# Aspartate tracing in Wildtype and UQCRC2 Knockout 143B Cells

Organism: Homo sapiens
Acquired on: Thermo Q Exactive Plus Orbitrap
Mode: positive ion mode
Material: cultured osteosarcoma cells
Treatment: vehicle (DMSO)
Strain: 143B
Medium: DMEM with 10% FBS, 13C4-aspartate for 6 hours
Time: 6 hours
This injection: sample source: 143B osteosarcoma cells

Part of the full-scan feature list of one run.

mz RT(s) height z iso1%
74.097 13 1.6e7 - -
74.097 22 1.4e7 - -
157.079 22 5.5e5 - -
171.149 23 7.3e6 - -
88.076 23 6.4e6 - -
144.982 23 2.1e6 - -
123.055 26 1.2e6 - -
155.154 31 3.0e6 - -
157.079 31 5.5e5 1 6
74.097 32 1.3e7 - -
130.159 32 4.1e6 - -
88.076 38 6.9e6 - -
144.982 41 2.1e6 1 4
130.159 42 4.9e6 - -
88.076 48 6.9e6 - -
74.097 50 1.1e7 - -
104.107 51 1.2e6 - -
123.055 53 1.4e6 - -
171.149 54 7.8e6 - -
74.097 60 1.0e7 - -
130.159 61 6.2e6 - -
74.097 64 1.0e7 - -
171.149 64 7.5e6 - -
123.055 72 1.5e6 - -
113.108 72 1.3e6 - -
155.154 74 3.3e6 - -
130.159 76 8.5e6 - -
130.159 80 9.4e6 1 9
74.097 80 9.3e6 - -
88.076 80 6.9e6 - -
74.097 83 8.4e6 - -
520.355 85 1.2e6 1 36
532.355 85 1.1e6 1 34
627.534 85 6.2e5 1 46
904.589 85 5.2e5 1 45
538.519 85 4.1e5 1 43
520.509 85 3.5e5 1 31
625.519 85 3.4e5 1 51
902.574 85 2.9e5 1 60
391.284 86 2.8e6 1 25
149.023 86 2.7e6 1 8
436.342 86 2.5e6 1 29
854.568 86 7.2e5 1 49
663.453 86 7.0e5 1 47
766.537 86 5.7e5 1 47
708.511 86 5.6e5 1 47
792.552 86 3.4e5 1 58
680.480 86 2.9e5 1 55
806.568 88 4.0e6 1 50
832.584 88 2.6e6 1 55
780.553 88 1.4e6 1 50
830.568 88 1.0e6 1 49
856.583 88 7.5e5 1 54
704.523 88 7.0e5 1 42
858.598 88 4.4e5 1 54
804.553 88 4.2e5 1 59
724.527 88 4.2e5 1 42
750.542 88 3.9e5 1 47
754.537 88 3.2e5 1 48
748.526 88 3.0e5 1 63
87.399 88 2.9e5 - -
808.584 89 5.5e6 1 52
782.569 89 4.8e6 1 50
792.589 89 1.3e6 1 50
730.538 89 1.0e6 1 43
756.553 89 1.0e6 1 48
768.553 89 9.4e5 1 45
84.509 89 9.1e5 - -
766.574 89 8.6e5 1 53
744.553 89 6.3e5 1 51
834.599 90 2.1e6 1 52
818.604 90 3.8e5 1 63
794.567 90 3.3e5 1 52
758.569 92 7.3e6 1 48
784.584 92 4.7e6 1 49
768.589 92 2.6e6 1 54
836.615 92 1.5e6 1 49
718.538 92 4.7e5 1 51
752.558 92 3.9e5 1 51
701.558 92 3.9e5 1 50
84.285 92 3.7e5 - -
716.558 92 3.2e5 1 42
796.582 92 3.0e5 1 50
732.553 93 8.7e6 1 42
810.599 93 4.0e6 1 52
706.538 93 3.2e6 1 43
746.568 93 2.0e6 1 42
794.604 93 2.0e6 1 47
184.073 93 1.2e6 1 8
772.584 93 9.3e5 1 46
393.285 93 7.6e5 1 30
720.553 93 6.4e5 1 39
81.394 93 4.3e5 - -
84.507 93 3.2e5 - -
144.982 95 2.6e6 - -
770.602 95 8.1e5 1 51
820.620 95 6.0e5 1 60
822.635 95 4.8e5 1 62
862.631 95 3.0e5 1 49
760.584 96 2.6e7 1 46
786.600 96 1.0e7 1 48
703.574 96 3.4e6 1 40
718.574 96 1.5e6 1 45
84.509 96 1.3e6 - -
376.259 96 6.7e5 - -
84.620 96 6.0e5 - -
838.629 96 5.9e5 1 41
87.400 96 5.2e5 - -
734.568 98 4.7e6 1 44
796.619 98 1.3e6 1 52
744.589 98 1.3e6 1 48
692.558 98 6.6e5 1 46
813.619 98 5.0e5 - -
421.317 98 3.7e5 - -
774.599 99 9.0e5 1 49
293.191 99 5.7e5 2 32
746.605 100 3.9e6 1 47
788.613 100 2.9e6 1 43
720.589 100 1.3e6 1 41
772.620 100 7.0e5 1 46
814.630 100 5.2e5 1 50
416.227 100 3.0e5 1 23
524.371 100 2.9e5 1 32
74.097 102 8.2e6 - -
113.060 102 9.1e5 - -
304.175 102 4.4e5 1 18
496.339 105 4.4e5 1 27
316.212 106 7.7e5 1 22
98.984 109 2.2e6 - -
171.149 111 7.2e6 - -
774.635 111 3.2e5 1 51
255.159 112 2.9e5 - -
160.043 114 3.4e6 1 7
123.081 114 3.7e5 - -
176.071 115 1.9e6 1 11
813.683 115 8.2e5 1 57
380.163 116 5.3e6 1 20
335.106 116 2.0e6 1 16
114.037 116 5.1e5 - -
74.097 118 8.3e6 - -
155.154 118 4.6e6 - -
144.982 118 2.5e6 - -
86.097 118 1.7e6 - -
146.980 118 1.1e6 - -
360.201 119 3.4e5 1 19
183.186 121 9.1e5 - -
279.093 121 7.2e5 - -
229.170 121 6.3e5 1 18
244.190 121 4.2e5 - -
133.076 121 4.1e5 - -
180.102 121 2.9e5 - -
226.180 122 5.9e5 1 15
88.076 124 6.8e6 - -
283.175 128 3.1e5 - -
171.149 131 7.6e6 - -
302.196 131 3.8e6 1 16
239.149 131 1.3e6 1 9
116.071 131 6.1e5 - -
74.097 132 7.2e6 - -
239.139 132 6.3e5 - -
402.212 132 3.2e5 - -
88.076 134 7.4e6 - -
74.097 135 8.1e6 - -
123.055 138 2.0e6 - -
114.092 138 1.9e6 1 7
157.079 138 1.3e6 1 6
118.086 138 1.2e6 - -
113.108 138 1.2e6 - -
185.111 138 8.1e5 - -
88.076 140 7.4e6 - -
123.055 143 2.1e6 - -
74.097 148 7.4e6 - -
83.061 148 2.6e6 1 5
232.190 148 4.4e5 - -
113.107 156 1.2e6 - -
88.076 157 7.7e6 - -
123.055 162 2.0e6 - -
88.076 163 7.8e6 - -
171.149 164 7.8e6 - -
74.097 164 7.3e6 - -
155.154 164 2.9e6 - -
298.096 164 1.0e6 1 13
104.107 166 1.0e6 1 6
79.022 167 4.5e6 - -
130.159 169 2.6e6 - -
81.017 169 4.7e5 - -
202.180 172 5.9e6 1 12
123.055 172 2.7e6 - -
79.022 178 4.4e7 1 3
88.076 178 7.7e6 - -
79.022 180 6.2e7 1 0
80.021 180 5.3e5 - -
118.086 182 1.1e6 - -
123.055 183 3.6e6 - -
144.982 185 2.0e6 - -
79.024 185 4.0e5 1 13
171.149 186 8.0e6 - -
130.159 186 2.4e6 - -
167.093 188 1.0e6 - -
113.107 192 1.2e6 - -
118.086 192 1.1e6 - -
246.170 192 3.9e5 1 12
130.159 194 2.5e6 - -
74.097 195 7.7e6 - -
171.149 202 8.0e6 - -
155.154 202 3.5e6 - -
157.079 202 4.4e5 - -
130.086 202 3.2e5 - -
74.097 204 7.2e6 - -
88.076 205 7.6e6 - -
171.149 210 8.1e6 - -
185.111 211 4.3e5 - -
79.022 212 9.5e6 - -
134.081 217 3.6e5 - -
74.097 218 7.3e6 - -
88.076 221 7.5e6 - -
74.097 221 6.7e6 - -
130.159 223 2.4e6 - -
170.081 224 1.6e7 1 9
152.070 224 3.9e6 1 10
144.982 224 1.6e6 - -
104.107 224 1.4e6 1 6
134.060 224 1.1e6 1 8
233.157 224 4.8e5 1 10
232.154 228 4.4e6 - -
157.079 228 5.2e5 - -
271.074 231 1.0e6 1 15
150.112 231 4.3e5 - -
171.149 237 7.9e6 - -
123.055 239 2.3e6 - -
88.076 240 7.7e6 - -
113.107 245 1.2e6 - -
130.159 246 2.3e6 - -
118.086 246 1.2e6 - -
88.076 247 8.1e6 - -
268.104 247 4.9e5 1 13
222.116 250 3.9e5 - -
123.055 252 2.3e6 - -
90.055 256 3.5e5 - -
90.092 259 3.5e5 - -
123.055 261 2.3e6 - -
123.055 265 2.4e6 - -
113.107 265 1.1e6 - -
90.055 265 7.4e5 - -
157.079 265 3.4e5 - -
171.149 268 8.2e6 - -
136.062 268 5.1e5 - -
258.170 268 3.0e5 - -
88.022 269 7.6e5 - -
246.114 269 3.3e5 1 13
185.100 269 3.0e5 - -
242.099 271 7.7e6 - -
203.110 271 5.7e5 - -
221.115 271 4.6e5 - -
220.127 271 4.5e5 - -
220.103 271 3.2e5 - -
114.091 272 7.1e5 - -
220.118 273 1.0e8 1 10
130.159 273 2.4e6 - -
100.112 273 1.8e6 - -
113.107 273 1.2e6 - -
88.076 275 8.2e6 - -
74.097 275 7.2e6 - -
202.107 275 5.8e6 - -
184.097 275 2.7e6 - -
118.086 275 1.1e6 - -
243.103 275 7.6e5 - -
218.139 276 1.8e6 - -
103.054 276 1.0e6 - -
220.109 276 6.6e5 1 13
90.092 279 4.2e5 - -
114.066 281 1.2e7 1 5
118.086 281 1.2e6 - -
113.108 281 1.0e6 - -
258.073 281 7.2e5 - -
127.016 284 4.2e5 - -
74.097 288 6.9e6 - -
120.081 289 5.2e7 1 0
166.086 289 4.5e7 1 10
121.084 289 4.8e6 1 4
103.054 289 4.3e6 1 9
118.065 289 2.3e6 1 9
130.159 289 2.3e6 - -
149.060 289 7.9e5 1 12
88.022 289 6.9e5 - -
91.055 289 6.7e5 - -
107.049 289 3.6e5 - -
215.154 291 2.3e6 1 15
144.982 291 2.2e6 - -
243.185 291 5.4e5 1 16
279.093 291 4.6e5 - -
157.079 291 4.6e5 - -
183.185 291 3.6e5 - -
131.049 292 6.2e5 - -
120.084 294 3.0e5 - -
113.107 297 1.0e6 - -
86.060 297 3.1e5 - -
276.195 299 3.6e5 - -
123.055 304 2.4e6 - -
123.055 310 2.6e6 - -
118.086 310 1.4e6 - -
88.076 311 8.5e6 - -
74.097 311 7.2e6 - -
113.108 311 1.2e6 - -
114.091 311 7.8e5 - -
86.097 313 4.6e6 - -
112.051 315 5.3e5 - -
130.159 317 2.2e6 - -
157.079 317 6.1e5 - -
185.111 317 3.6e5 - -
100.112 318 1.6e6 - -
114.091 321 7.3e5 - -
212.095 323 3.1e7 1 8
132.097 323 3.0e5 - -
86.097 324 1.9e7 1 6
132.107 324 3.0e5 - -
123.055 326 2.4e6 - -
74.097 330 7.7e6 - -
215.154 330 3.4e6 1 15
155.154 330 2.9e6 1 8
104.107 330 9.0e5 - -
243.185 330 8.5e5 - -
157.079 330 7.9e5 - -
146.980 330 7.6e5 - -
183.185 330 5.3e5 - -
185.111 330 4.4e5 - -
204.123 333 2.0e7 1 10
88.076 333 8.1e6 - -
113.107 333 1.3e6 - -
87.101 333 6.0e5 - -
162.076 333 5.0e5 - -
445.164 333 4.1e5 - -
171.149 337 7.9e6 - -
133.032 340 7.7e5 - -
157.079 342 6.0e5 - -
104.053 342 6.0e5 - -
184.060 342 4.6e5 1 12
132.102 343 4.1e7 1 7
86.097 343 3.0e7 1 6
219.097 344 2.4e6 1 11
239.106 344 1.1e6 1 10
241.079 344 5.7e5 1 10
123.055 346 2.2e6 - -
119.090 346 2.1e6 1 9
118.086 347 3.7e7 1 0
215.154 350 1.4e6 1 17
157.079 350 5.0e5 - -
118.065 350 4.0e5 - -
185.111 350 3.5e5 - -
118.082 350 3.0e5 - -
87.027 352 3.1e5 - -
150.058 353 2.1e7 1 6
133.032 353 8.7e6 1 5
104.053 353 3.0e6 1 4
123.055 353 2.6e6 - -
118.065 355 5.5e5 - -
102.055 355 4.7e5 - -
144.081 355 4.0e5 - -
159.092 355 3.2e5 - -
188.070 356 1.1e7 1 12
205.097 356 5.0e6 1 13
146.060 356 7.0e5 1 14
88.076 359 8.1e6 - -
74.097 360 7.9e6 - -
130.159 360 3.1e6 - -
113.107 360 1.3e6 - -
172.060 360 3.0e5 - -
189.087 362 1.0e6 1 8
130.050 362 8.2e5 - -
84.045 362 3.0e5 - -
119.086 363 4.3e5 - -
74.097 365 8.3e6 1 5
171.149 365 8.1e6 - -
123.055 365 2.6e6 - -
88.076 366 8.7e6 - -
90.092 373 4.3e5 - -
88.076 375 8.7e6 - -
139.050 375 1.3e6 1 6
114.092 375 7.0e5 - -
243.185 378 3.3e5 - -
215.154 379 1.1e6 - -
144.982 381 1.0e6 - -
119.086 381 3.7e5 - -
157.079 381 3.6e5 - -
203.139 381 3.6e5 1 10
123.055 382 2.6e6 - -
72.081 384 2.3e6 - -
72.081 387 7.8e6 1 7
123.055 387 2.5e6 - -
129.102 387 9.9e5 1 7
187.108 387 3.6e5 1 9
104.071 388 8.5e5 - -
113.108 391 5.1e6 1 7
271.143 391 7.9e5 1 9
130.086 391 3.7e5 - -
90.092 392 9.1e5 - -
118.086 394 2.3e7 1 6
72.081 395 1.4e7 1 5
132.102 395 6.4e5 - -
224.128 397 4.1e5 - -
